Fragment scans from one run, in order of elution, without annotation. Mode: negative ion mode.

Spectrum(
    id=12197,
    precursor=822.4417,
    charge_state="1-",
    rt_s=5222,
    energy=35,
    ms2={254.1421: 20, 341.3386: 29, 343.2565: 27, 373.2854: 30, 394.2441: 29, 563.3910: 31, 571.6666: 15, 623.3349: 21, 645.6395: 34, 675.4927: 73, 682.7258: 15, 701.3445: 23, 731.1437: 58, 738.5182: 24, 744.7132: 44, 750.8352: 25, 753.9764: 34, 754.7454: 12, 758.2880: 11, 760.1542: 14, 770.7266: 12, 776.1880: 100, 776.9787: 11, 778.4407: 48, 784.7330: 44, 786.6651: 82, 803.4587: 40, 804.4332: 69}
)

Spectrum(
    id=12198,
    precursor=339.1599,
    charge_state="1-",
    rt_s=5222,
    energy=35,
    ms2={207.1346: 12, 267.3041: 21, 295.2792: 100, 311.2562: 29, 321.3733: 13, 323.3272: 3}
)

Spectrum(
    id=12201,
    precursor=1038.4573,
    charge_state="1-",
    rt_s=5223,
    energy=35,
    ms2={385.1815: 4, 456.1779: 7, 486.0060: 17, 504.2101: 9, 518.1311: 5, 520.2007: 18, 538.1453: 87, 546.3088: 6, 574.2700: 6, 690.4294: 4, 702.7225: 13, 721.2317: 4, 728.3905: 4, 731.5016: 8, 736.3633: 45, 752.7738: 4, 762.4467: 10, 778.4001: 28, 780.2476: 100, 796.2711: 97, 796.9327: 5, 954.7323: 21, 986.1428: 11, 994.4170: 24, 1004.6219: 8, 1005.9207: 5, 1010.2400: 4, 1020.2449: 24}
)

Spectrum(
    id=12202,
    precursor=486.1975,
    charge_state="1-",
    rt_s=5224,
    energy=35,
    ms2={174.9960: 100, 175.9875: 29, 280.0745: 6, 284.3112: 8, 302.0596: 8, 312.3836: 7, 313.1800: 18, 314.0904: 25, 330.3872: 17, 339.3595: 38, 340.3140: 48, 356.3181: 60, 358.2674: 16, 374.2854: 9, 381.4264: 6, 382.4400: 8, 399.1109: 30, 400.0751: 64, 418.0637: 56, 421.4175: 7, 428.3792: 11, 440.3722: 23, 442.2418: 10, 455.1706: 7, 467.2586: 6, 468.0494: 9, 469.3520: 68, 470.3370: 30}
)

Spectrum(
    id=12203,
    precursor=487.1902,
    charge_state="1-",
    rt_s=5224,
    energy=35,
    ms2={175.0098: 100, 176.0556: 9, 209.0306: 7, 273.1762: 12, 283.3300: 8, 311.2660: 15, 313.1793: 29, 329.0847: 7, 337.3210: 6, 339.3029: 41, 340.0975: 9, 341.2878: 5, 355.2009: 61, 356.2610: 18, 357.4204: 11, 369.3008: 6, 371.3647: 6, 381.1461: 10, 399.0878: 52, 400.1975: 20, 401.2498: 4, 417.1066: 41, 418.1682: 9, 418.9150: 4, 440.3399: 8, 442.3219: 4, 443.3401: 6, 469.2970: 10}
)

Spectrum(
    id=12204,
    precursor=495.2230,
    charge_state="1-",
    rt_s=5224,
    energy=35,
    ms2={165.2101: 7, 225.1468: 7, 234.9788: 8, 251.9554: 12, 296.2592: 6, 300.0841: 4, 317.1792: 7, 351.2096: 8, 365.0902: 19, 387.1248: 5, 392.3644: 8, 410.4668: 7, 411.0697: 6, 427.2873: 5, 431.0701: 100, 448.9777: 30, 451.2108: 53, 457.3508: 27, 458.2543: 8, 459.3315: 18, 463.5297: 5, 475.2041: 5, 476.3946: 15, 477.4437: 73, 478.3154: 13, 479.4057: 22, 480.2407: 8, 485.8106: 21}
)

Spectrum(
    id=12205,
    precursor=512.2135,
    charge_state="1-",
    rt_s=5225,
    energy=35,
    ms2={258.1888: 34, 269.7803: 45, 348.8920: 24, 367.4071: 100, 448.1642: 12, 450.4218: 9, 451.9122: 47, 465.2970: 19, 466.0297: 31, 468.0464: 28, 469.3394: 17, 480.4601: 13, 484.3180: 21, 493.0224: 42, 494.6617: 61, 506.0717: 12}
)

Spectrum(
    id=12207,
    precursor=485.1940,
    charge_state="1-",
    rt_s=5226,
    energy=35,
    ms2={175.0613: 100, 175.9789: 11, 209.1214: 7, 273.3405: 7, 283.3112: 8, 285.3284: 7, 299.2300: 10, 313.1346: 39, 337.2974: 14, 339.2629: 55, 340.2295: 11, 341.2763: 11, 355.2481: 68, 356.3857: 14, 357.2330: 28, 369.2440: 10, 371.3222: 9, 373.3182: 8, 380.8152: 7, 399.0403: 61, 400.0542: 16, 401.1534: 11, 417.2341: 41, 418.1192: 14, 419.0352: 8, 469.0824: 12, 470.3775: 10, 471.3627: 8}
)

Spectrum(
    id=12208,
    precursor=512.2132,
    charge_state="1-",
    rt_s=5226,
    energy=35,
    ms2={181.8288: 38, 210.1876: 12, 275.2193: 20, 312.3530: 26, 357.9772: 13, 360.7578: 22, 380.7280: 42, 383.9456: 12, 392.2874: 66, 409.0151: 64, 410.1143: 15, 414.2371: 15, 443.3901: 38, 452.1024: 100, 457.4857: 59, 466.0334: 49, 467.7493: 26, 468.3564: 58, 480.3072: 21, 485.8893: 22, 493.1212: 92, 494.2229: 17, 495.2523: 53}
)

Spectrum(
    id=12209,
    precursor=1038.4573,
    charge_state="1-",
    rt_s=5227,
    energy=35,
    ms2={326.3595: 7, 339.0601: 9, 375.2827: 11, 486.1907: 16, 487.1542: 29, 504.3351: 38, 520.2635: 13, 538.3989: 100, 539.3533: 45, 573.7156: 7, 584.3894: 14, 608.3560: 7, 622.3661: 8, 719.2451: 12, 736.5802: 19, 737.6003: 42, 746.3336: 11, 762.3860: 19, 778.5807: 18, 780.8746: 21, 781.4973: 73, 796.4502: 27, 797.3131: 41, 931.0229: 7, 951.0746: 7, 995.4955: 21, 1005.8048: 11, 1021.4969: 50}
)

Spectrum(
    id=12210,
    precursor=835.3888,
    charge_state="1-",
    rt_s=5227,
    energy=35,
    ms2={335.2658: 14, 336.2177: 17, 445.0886: 34, 456.7733: 30, 504.3961: 30, 532.2356: 13, 588.4339: 12, 633.8038: 25, 648.7245: 14, 662.5716: 11, 689.4882: 30, 698.0544: 36, 725.2687: 12, 726.9075: 37, 732.6576: 12, 741.3598: 29, 749.6484: 28, 753.6978: 12, 757.4866: 29, 773.5663: 14, 774.7874: 51, 788.4276: 56, 789.1771: 24, 789.9048: 16, 791.4759: 39, 802.7148: 48, 816.8881: 100, 817.5190: 28}
)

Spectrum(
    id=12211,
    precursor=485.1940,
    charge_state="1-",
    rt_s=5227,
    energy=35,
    ms2={174.9200: 100, 176.0281: 19, 209.0412: 8, 283.2280: 9, 311.3251: 8, 312.2480: 15, 313.2336: 29, 314.2935: 12, 315.3629: 7, 339.2433: 42, 340.3328: 30, 355.2744: 39, 356.3680: 42, 357.3122: 12, 358.2703: 17, 369.3107: 8, 370.3880: 7, 372.3232: 7, 374.2284: 9, 381.2926: 13, 398.9291: 31, 400.0742: 41, 417.1258: 39, 418.0413: 25, 440.1722: 14, 467.4318: 10, 469.3765: 11, 470.4227: 13}
)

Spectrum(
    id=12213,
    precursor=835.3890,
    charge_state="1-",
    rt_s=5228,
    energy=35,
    ms2={273.2964: 6, 428.3083: 6, 502.9910: 11, 550.3046: 17, 555.6721: 7, 559.0613: 6, 568.4066: 21, 574.5816: 7, 576.1351: 8, 581.6566: 7, 587.6072: 8, 625.4977: 6, 653.4731: 13, 655.6321: 19, 684.7280: 7, 690.2915: 20, 697.9066: 32, 727.7171: 10, 767.4813: 14, 771.0774: 9, 774.4812: 15, 775.1090: 24, 785.3893: 11, 788.5405: 100, 790.4425: 17, 791.7462: 36, 816.2667: 6, 817.6860: 47}
)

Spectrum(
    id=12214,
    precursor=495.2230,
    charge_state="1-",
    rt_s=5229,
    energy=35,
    ms2={199.0170: 3, 242.1409: 5, 252.1319: 10, 270.3249: 5, 282.2862: 8, 337.3890: 6, 343.4187: 6, 367.3893: 4, 386.3289: 2, 389.3909: 14, 408.6610: 9, 409.4166: 12, 415.4674: 6, 423.3872: 9, 427.2288: 5, 431.1536: 100, 433.2046: 9, 435.1360: 17, 448.8504: 7, 449.6658: 10, 450.8007: 19, 451.5422: 15, 453.5176: 3, 457.3711: 17, 459.3871: 4, 477.0721: 27, 478.4538: 4, 479.2167: 8}
)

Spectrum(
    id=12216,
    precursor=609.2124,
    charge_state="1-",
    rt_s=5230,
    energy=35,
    ms2={445.2432: 38, 471.2426: 100, 473.2814: 3, 489.1413: 51}
)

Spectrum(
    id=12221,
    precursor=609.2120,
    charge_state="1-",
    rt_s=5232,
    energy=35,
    ms2={445.3280: 47, 471.3149: 100, 473.3510: 4, 487.4067: 3, 489.2483: 44}
)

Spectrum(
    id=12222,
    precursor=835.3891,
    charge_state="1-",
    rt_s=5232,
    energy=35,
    ms2={284.3407: 38, 319.2336: 24, 378.3102: 12, 405.2823: 17, 409.1755: 26, 418.1541: 48, 443.1448: 67, 456.0430: 41, 496.3032: 12, 500.4608: 13, 506.1706: 49, 603.6216: 17, 621.7324: 15, 651.7687: 37, 673.6433: 28, 698.3465: 72, 699.2169: 35, 717.1559: 21, 727.6546: 64, 774.5304: 36, 789.9096: 52, 790.8055: 94, 791.4679: 13, 792.3906: 44, 794.4542: 28, 796.0692: 15, 807.7005: 28, 818.4194: 100}
)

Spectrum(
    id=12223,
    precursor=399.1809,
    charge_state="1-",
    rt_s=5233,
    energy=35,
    ms2={208.9807: 4, 283.2117: 2, 299.3099: 2, 325.3433: 5, 327.2019: 3, 337.2562: 3, 339.2424: 13, 353.1975: 7, 355.3510: 100, 363.0973: 2, 363.8696: 2, 369.0832: 5, 371.3518: 3, 381.6655: 20}
)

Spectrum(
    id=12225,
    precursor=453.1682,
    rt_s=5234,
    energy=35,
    ms2={175.0508: 66, 255.3032: 4, 311.2309: 2, 313.3196: 5, 329.3031: 3, 339.3071: 12, 355.2182: 25, 357.2456: 4, 381.2409: 5, 398.4758: 3, 399.1793: 13, 406.3347: 2, 407.3556: 100, 417.0938: 6, 434.7618: 4, 435.3712: 5}
)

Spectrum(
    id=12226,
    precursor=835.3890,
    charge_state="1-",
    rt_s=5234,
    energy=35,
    ms2={281.2260: 4, 413.8243: 6, 430.3104: 5, 439.3223: 4, 458.3947: 5, 508.3317: 15, 535.6838: 6, 596.8780: 22, 606.5286: 17, 670.1165: 8, 698.2249: 12, 720.5319: 4, 760.6746: 15, 770.5188: 2, 774.5417: 27, 775.1534: 3, 790.1426: 100, 790.8650: 79, 807.5526: 2, 818.4019: 97}
)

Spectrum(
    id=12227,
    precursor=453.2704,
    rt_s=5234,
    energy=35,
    ms2={174.9843: 46, 311.3566: 2, 313.1983: 3, 329.2743: 3, 339.1544: 8, 355.2288: 22, 357.3330: 3, 381.2661: 3, 399.0911: 8, 407.4322: 100, 417.2828: 5, 435.1086: 5}
)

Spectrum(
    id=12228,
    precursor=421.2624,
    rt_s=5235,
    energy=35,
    ms2={166.8972: 4, 195.2269: 5, 215.1071: 3, 227.8095: 6, 233.1555: 3, 241.0222: 3, 273.2861: 3, 323.1737: 3, 325.2376: 49, 338.7604: 7, 339.3777: 42, 351.2053: 6, 357.3376: 100, 361.3369: 4, 363.2885: 2, 374.9219: 51, 375.8955: 3, 385.3983: 6, 403.2654: 34, 405.0270: 4}
)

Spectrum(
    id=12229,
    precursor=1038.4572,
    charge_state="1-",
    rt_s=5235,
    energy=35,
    ms2={442.2660: 11, 485.8176: 17, 487.1502: 23, 512.7535: 17, 520.2457: 30, 538.4500: 84, 539.1898: 100, 685.5396: 46, 699.4938: 16, 703.1039: 53, 737.6373: 58, 753.6678: 35, 762.4712: 65, 763.3807: 18, 780.2145: 9, 781.4060: 67, 796.4948: 43, 858.4950: 80, 905.0806: 32, 959.4052: 20, 969.3030: 13, 977.1450: 14, 991.0521: 62, 993.5109: 9, 994.6957: 76, 1010.4965: 19, 1021.4026: 12, 1022.6458: 17}
)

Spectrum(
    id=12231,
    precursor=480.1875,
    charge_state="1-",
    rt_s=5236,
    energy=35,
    ms2={175.0509: 55, 209.0814: 8, 218.7903: 6, 221.9031: 11, 226.0025: 6, 229.2259: 6, 268.9073: 11, 281.1770: 66, 282.2747: 100, 313.3162: 11, 329.2131: 11, 331.0499: 16, 339.0428: 34, 355.1827: 22, 362.1122: 7, 393.9559: 9, 395.1293: 14, 417.3610: 25, 433.5291: 51, 434.7047: 59, 439.2539: 6, 440.6974: 15, 442.0234: 10, 451.3546: 8, 462.3361: 51, 463.3588: 24, 475.4239: 23, 477.5490: 8}
)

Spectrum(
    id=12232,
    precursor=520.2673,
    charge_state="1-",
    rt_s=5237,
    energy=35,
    ms2={152.9150: 5, 415.3263: 2, 433.2870: 100, 474.2459: 4, 476.3730: 3, 484.0601: 4, 501.5385: 7, 502.7169: 5}
)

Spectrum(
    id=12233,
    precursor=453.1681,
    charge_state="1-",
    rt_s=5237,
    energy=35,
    ms2={175.0574: 100, 176.1079: 9, 177.1362: 4, 189.1449: 3, 245.1365: 3, 281.2882: 7, 299.2296: 4, 311.2510: 4, 313.1101: 10, 314.8815: 4, 327.2677: 3, 337.4006: 4, 339.2436: 11, 355.1968: 28, 356.3415: 5, 357.3907: 10, 369.2856: 2, 381.3520: 6, 399.0780: 21, 400.0950: 3, 401.0055: 4, 408.3976: 50, 409.4119: 27, 411.3701: 4, 417.0674: 8, 418.8527: 4, 436.2974: 4, 437.2908: 4}
)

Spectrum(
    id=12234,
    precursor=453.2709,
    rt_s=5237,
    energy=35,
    ms2={175.0238: 82, 299.3035: 4, 311.3787: 3, 313.3528: 6, 339.1816: 12, 355.3314: 38, 357.2632: 5, 369.3418: 4, 381.2053: 4, 399.0674: 21, 407.3448: 100, 417.1733: 7, 434.8665: 4}
)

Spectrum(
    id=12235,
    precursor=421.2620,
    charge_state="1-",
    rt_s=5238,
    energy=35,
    ms2={119.8687: 5, 183.0845: 5, 189.0410: 17, 213.0967: 7, 241.2923: 4, 251.1038: 8, 263.1581: 8, 265.1881: 20, 273.1355: 5, 293.1800: 4, 303.0190: 9, 305.3448: 12, 325.3201: 80, 336.0590: 10, 339.3351: 64, 341.3750: 21, 345.3160: 5, 353.1733: 11, 354.1671: 6, 357.2623: 100, 361.3471: 10, 364.4395: 5, 367.0981: 9, 374.9983: 83, 377.3961: 16, 378.9510: 4, 392.7751: 5, 403.3019: 80}
)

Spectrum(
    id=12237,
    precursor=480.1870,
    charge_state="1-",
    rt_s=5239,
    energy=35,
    ms2={168.9926: 30, 174.9911: 100, 265.1233: 18, 297.2902: 17, 311.0817: 21, 331.1826: 36, 338.9928: 24, 350.2747: 30, 355.6686: 9, 357.0469: 11, 363.7251: 16, 369.3336: 20, 371.2127: 12, 399.0750: 44, 402.4705: 15, 408.2078: 11, 417.0414: 17, 421.0393: 18, 423.1162: 12, 426.8094: 15, 433.9279: 51, 435.3241: 18, 436.2794: 36, 445.1531: 20, 448.4462: 14, 461.5198: 43, 463.3261: 40, 477.3497: 17}
)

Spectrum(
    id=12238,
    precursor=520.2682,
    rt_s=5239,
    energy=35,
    ms2={153.1170: 4, 433.3749: 100, 474.2948: 3, 484.5562: 3, 501.4330: 6, 502.5961: 6}
)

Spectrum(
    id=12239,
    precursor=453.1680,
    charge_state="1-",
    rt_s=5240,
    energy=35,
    ms2={174.9498: 100, 176.0687: 21, 200.8864: 2, 256.2615: 2, 284.3354: 3, 313.2665: 3, 314.2831: 6, 338.9859: 10, 340.2491: 15, 355.2570: 19, 356.2485: 31, 357.3224: 5, 358.1862: 7, 374.4562: 2, 382.2074: 4, 399.0850: 11, 400.1560: 16, 407.3531: 81, 408.4480: 49, 410.4749: 3, 418.2333: 6, 435.1495: 6, 435.8312: 2}
)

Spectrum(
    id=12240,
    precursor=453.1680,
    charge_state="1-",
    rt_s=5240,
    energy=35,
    ms2={175.0615: 100, 176.0814: 8, 177.0194: 4, 281.1886: 2, 313.3041: 5, 325.2469: 2, 327.2975: 2, 337.2304: 2, 339.1516: 16, 340.1529: 2, 355.2779: 42, 356.3334: 5, 357.3391: 11, 358.7700: 3, 381.4610: 3, 383.2403: 3, 399.0206: 19, 401.2333: 2, 408.2929: 41, 409.3767: 25, 417.1841: 9, 436.1683: 4, 437.2686: 3}
)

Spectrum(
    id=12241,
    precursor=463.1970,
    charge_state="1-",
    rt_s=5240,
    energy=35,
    ms2={208.8441: 11, 209.9936: 8, 232.1901: 8, 245.2614: 9, 265.1584: 4, 291.1447: 5, 295.2647: 10, 313.2501: 5, 323.2312: 8, 331.9645: 3, 337.3026: 7, 348.0343: 4, 374.2111: 8, 379.2466: 6, 380.4019: 4, 384.7502: 4, 396.3647: 3, 400.0685: 12, 417.4467: 8, 420.2412: 40, 431.4456: 4, 432.0747: 8, 445.4395: 54, 446.6625: 50, 447.4434: 100, 448.4254: 23, 449.4554: 28, 461.4304: 7}
)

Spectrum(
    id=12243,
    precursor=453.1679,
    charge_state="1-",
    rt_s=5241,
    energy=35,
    ms2={175.0090: 100, 175.9420: 40, 200.9386: 2, 209.0935: 3, 272.2586: 4, 302.1133: 2, 312.2817: 2, 313.2630: 5, 314.3485: 8, 330.1926: 3, 338.2309: 6, 339.3954: 7, 340.3874: 9, 356.3173: 35, 358.2430: 7, 382.2145: 6, 399.1043: 7, 400.1131: 24, 407.3801: 61, 408.4129: 67, 409.7774: 2, 411.1078: 4, 418.2647: 7, 435.1619: 7, 436.2100: 9}
)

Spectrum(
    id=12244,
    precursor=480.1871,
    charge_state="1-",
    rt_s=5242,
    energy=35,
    ms2={175.0084: 81, 176.0117: 14, 280.9878: 22, 284.3290: 27, 311.2156: 27, 331.3402: 11, 339.1191: 36, 340.0974: 47, 356.2437: 27, 366.0918: 27, 400.1011: 56, 405.3130: 13, 412.7837: 25, 417.2823: 14, 418.3773: 23, 419.1476: 13, 420.1516: 39, 421.2280: 29, 422.3134: 41, 429.3888: 37, 435.6554: 60, 436.4133: 100, 437.5259: 56, 443.3992: 13, 445.4475: 24, 451.1906: 68, 463.3256: 89, 477.1845: 37}
)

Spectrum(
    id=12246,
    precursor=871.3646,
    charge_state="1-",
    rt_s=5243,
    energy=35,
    ms2={435.0087: 50, 453.3562: 36, 489.4531: 49, 591.2616: 33, 610.6398: 29, 631.1058: 60, 681.0064: 22, 713.5041: 95, 756.9485: 23, 771.5285: 100, 788.0467: 26, 808.2830: 62, 811.2347: 40, 825.3464: 40, 838.4715: 21, 843.2332: 54, 853.5941: 86}
)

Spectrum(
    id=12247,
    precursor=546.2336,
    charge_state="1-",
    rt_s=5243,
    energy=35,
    ms2={162.8405: 16, 175.0848: 100, 188.0209: 22, 271.3403: 19, 273.2209: 18, 297.2536: 50, 313.1350: 31, 316.2148: 20, 324.2727: 18, 340.2778: 41, 341.1670: 23, 356.2827: 27, 381.2552: 20, 400.4799: 25, 413.1364: 20, 430.9107: 17, 459.2607: 30, 463.2196: 29, 485.7213: 25, 487.1759: 31, 493.3884: 61, 500.3328: 22, 502.3303: 21, 503.2808: 20, 511.3689: 22, 528.5131: 47, 529.5517: 90, 539.4982: 20}
)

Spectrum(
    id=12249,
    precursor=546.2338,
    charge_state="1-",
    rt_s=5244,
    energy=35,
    ms2={175.0448: 63, 208.9517: 5, 235.2368: 6, 269.2181: 5, 269.9106: 19, 313.1849: 21, 323.1552: 10, 330.0937: 8, 339.3849: 93, 342.2114: 7, 355.1954: 100, 380.2340: 6, 381.2785: 35, 390.2269: 4, 399.0611: 14, 417.1674: 50, 425.1606: 5, 434.1682: 5, 461.4878: 5, 466.9876: 13, 470.4990: 8, 471.8954: 4, 490.7005: 6, 502.4802: 39, 508.3434: 26, 510.1553: 9, 518.9410: 6, 530.4265: 7}
)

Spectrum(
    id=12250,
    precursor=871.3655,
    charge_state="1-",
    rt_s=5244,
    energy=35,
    ms2={279.1833: 35, 513.3150: 35, 516.4415: 8, 595.0649: 6, 603.2663: 40, 636.2718: 11, 638.2765: 33, 663.1889: 28, 727.5964: 19, 733.4323: 9, 743.9567: 16, 765.3060: 100, 765.9665: 10, 798.3907: 14, 802.3392: 25, 811.2068: 4, 812.3019: 7, 824.6816: 17, 834.6464: 21, 839.3651: 13, 844.6172: 9, 853.8950: 12}
)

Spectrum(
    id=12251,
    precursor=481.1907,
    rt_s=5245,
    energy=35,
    ms2={175.9318: 24, 208.9056: 28, 255.2766: 13, 283.2750: 13, 333.1659: 17, 349.2598: 16, 353.3548: 17, 356.1036: 19, 364.7883: 21, 369.3375: 23, 374.1446: 13, 383.1247: 23, 393.9143: 40, 397.8321: 14, 399.1591: 65, 400.0223: 18, 416.7181: 35, 417.9566: 20, 421.3698: 13, 429.4699: 25, 435.2426: 95, 436.0473: 19, 437.2807: 71, 443.1750: 16, 444.5023: 27, 445.3276: 29, 450.5214: 22, 463.3459: 100}
)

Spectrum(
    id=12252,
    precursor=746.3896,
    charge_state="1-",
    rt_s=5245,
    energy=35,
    ms2={268.8621: 10, 284.1723: 100, 318.9896: 9, 339.3444: 35, 343.1092: 9, 355.2016: 33, 397.2607: 11, 415.2053: 13, 416.8792: 13, 418.2151: 8, 419.3651: 7, 436.4871: 6, 483.8797: 13, 490.3026: 10, 509.6022: 12, 518.2458: 9, 533.4900: 11, 607.2370: 15, 633.1495: 11, 647.0082: 13, 668.7849: 8, 671.9905: 18, 680.6203: 7, 682.2265: 6, 699.8738: 16, 702.8536: 19, 727.7236: 10, 728.9402: 21}
)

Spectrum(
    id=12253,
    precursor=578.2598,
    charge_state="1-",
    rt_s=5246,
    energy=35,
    ms2={194.1313: 4, 367.1196: 3, 403.0080: 5, 449.4970: 6, 464.5063: 4, 517.2139: 2, 518.5126: 17, 534.4402: 5, 541.9889: 100, 545.9452: 5, 548.1108: 4, 559.5139: 9, 560.5527: 12, 561.8668: 11}
)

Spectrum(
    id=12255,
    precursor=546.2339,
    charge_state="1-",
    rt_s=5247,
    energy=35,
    ms2={166.9904: 11, 174.9930: 100, 189.0390: 7, 200.0891: 8, 269.0949: 7, 270.0401: 5, 299.2487: 23, 313.3814: 14, 325.3049: 7, 329.3088: 17, 337.1119: 18, 339.2797: 78, 341.1709: 6, 355.3038: 87, 357.2516: 26, 368.3337: 12, 369.3467: 10, 381.3348: 4, 398.8073: 43, 399.4191: 24, 417.1853: 16, 500.4775: 11, 501.3964: 19, 508.2321: 39, 509.7419: 15, 527.4583: 12, 528.2874: 7, 528.9366: 10}
)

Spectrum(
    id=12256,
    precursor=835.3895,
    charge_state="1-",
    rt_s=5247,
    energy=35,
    ms2={306.3238: 10, 325.3462: 2, 399.2841: 4, 406.3550: 12, 419.3567: 9, 506.2206: 4, 523.5579: 10, 577.2817: 6, 639.6502: 17, 641.1830: 12, 655.3843: 6, 671.0373: 12, 674.2670: 10, 691.2420: 9, 725.9006: 20, 745.0405: 12, 753.1931: 30, 762.2749: 89, 768.6081: 33, 790.3478: 35, 790.9555: 18, 791.9127: 100, 793.3584: 9, 793.9719: 14, 805.2118: 17, 819.2822: 26, 819.9982: 8}
)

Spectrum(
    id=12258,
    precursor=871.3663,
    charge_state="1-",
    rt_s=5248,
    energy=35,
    ms2={298.7596: 31, 304.8370: 28, 359.7806: 17, 361.3244: 8, 378.0395: 43, 508.5677: 24, 514.3987: 29, 544.7983: 36, 570.0768: 46, 636.4172: 20, 664.2065: 35, 672.3290: 43, 728.2960: 10, 752.3104: 100, 768.0955: 25, 780.1984: 37, 789.6467: 78, 794.6433: 50, 800.3624: 20, 854.2852: 16, 854.8941: 13}
)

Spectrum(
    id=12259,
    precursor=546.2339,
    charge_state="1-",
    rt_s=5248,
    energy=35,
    ms2={175.0972: 30, 256.9586: 10, 270.0780: 18, 326.3945: 11, 339.3311: 74, 356.1495: 69, 358.4401: 13, 362.9848: 35, 369.3069: 15, 381.3580: 18, 395.3713: 14, 396.9440: 26, 399.0326: 15, 399.9766: 100, 407.0778: 13, 435.4715: 7, 457.2081: 23, 465.4209: 13, 471.5438: 11, 479.1544: 10, 486.2986: 10, 493.3525: 37, 503.1935: 42, 505.3127: 41, 509.2454: 9, 509.9491: 8, 512.2896: 10, 529.5120: 38}
)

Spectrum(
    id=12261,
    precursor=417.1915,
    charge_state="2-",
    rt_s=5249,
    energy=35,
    ms2={159.0701: 5, 179.0296: 3, 185.1298: 5, 245.0144: 3, 251.1396: 3, 257.3539: 3, 273.2818: 10, 285.1384: 4, 297.2875: 100, 299.2822: 95, 301.2977: 5, 311.2966: 10, 313.3220: 16, 315.4654: 4, 325.2086: 13, 327.4227: 7, 329.3445: 13, 337.0980: 6, 339.2186: 15, 343.4446: 4, 355.2161: 39, 357.2957: 29, 369.2466: 7, 371.2390: 4, 373.3397: 33, 381.2820: 4, 387.3216: 7, 399.1919: 64}
)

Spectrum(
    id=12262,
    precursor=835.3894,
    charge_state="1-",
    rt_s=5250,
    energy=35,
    ms2={341.3632: 6, 374.2240: 14, 479.4382: 13, 506.1826: 100, 507.1562: 79, 513.3942: 13, 519.4207: 14, 610.4257: 9, 684.3958: 24, 708.4966: 6, 731.5120: 38, 747.3587: 30, 757.2971: 6, 759.0419: 23, 759.6689: 18, 775.7011: 20, 776.4915: 14, 790.6310: 41, 791.5421: 16, 792.6949: 58, 793.5723: 18, 800.7211: 28, 801.5258: 8, 805.9028: 20, 808.8673: 8, 817.9842: 7, 819.1653: 14, 820.2818: 85}
)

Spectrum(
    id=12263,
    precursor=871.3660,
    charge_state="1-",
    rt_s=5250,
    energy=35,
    ms2={298.2554: 21, 306.0063: 9, 456.5191: 18, 569.1622: 75, 576.2021: 50, 618.9977: 12, 624.7250: 25, 641.7203: 34, 721.5139: 41, 723.8937: 31, 734.3299: 32, 744.2700: 100, 774.6075: 29, 804.2551: 23, 825.7570: 18, 826.5792: 28, 832.8580: 44, 836.5495: 87, 853.3889: 29}
)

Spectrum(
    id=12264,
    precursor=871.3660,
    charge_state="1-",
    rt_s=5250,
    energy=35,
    ms2={536.2325: 25, 542.5632: 78, 561.6317: 31, 575.6296: 93, 587.4073: 27, 602.2761: 11, 735.4297: 56, 744.1262: 31, 753.6450: 29, 772.2457: 51, 803.2663: 41, 826.3457: 40, 827.3292: 41, 829.0715: 54, 852.3120: 43, 864.8197: 100}
)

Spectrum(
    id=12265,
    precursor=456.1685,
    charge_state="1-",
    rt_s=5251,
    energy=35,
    ms2={174.9498: 100, 175.9645: 34, 177.1007: 8, 302.3228: 3, 311.3168: 2, 312.3137: 3, 314.2630: 3, 326.2452: 3, 330.0921: 2, 338.3002: 5, 339.1657: 2, 340.2661: 16, 355.2780: 6, 356.2899: 58, 358.2648: 5, 370.2645: 4, 372.3872: 3, 382.1873: 8, 397.4872: 2, 400.1082: 35, 401.9375: 4, 409.4708: 6, 410.4784: 7, 412.3721: 4, 418.0510: 3, 420.2141: 3, 437.1930: 3, 438.3590: 2}
)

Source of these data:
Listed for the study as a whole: Petroselinum crispum, blank sample
Instrument: LTQ-FT (Thermo Fisher Scientific)
This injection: treatment: cultivation shelf grown; tissue: root; cultivar: Paramount; organism: Petroselinum crispum
Dataset: LC-MS analysis of parsley
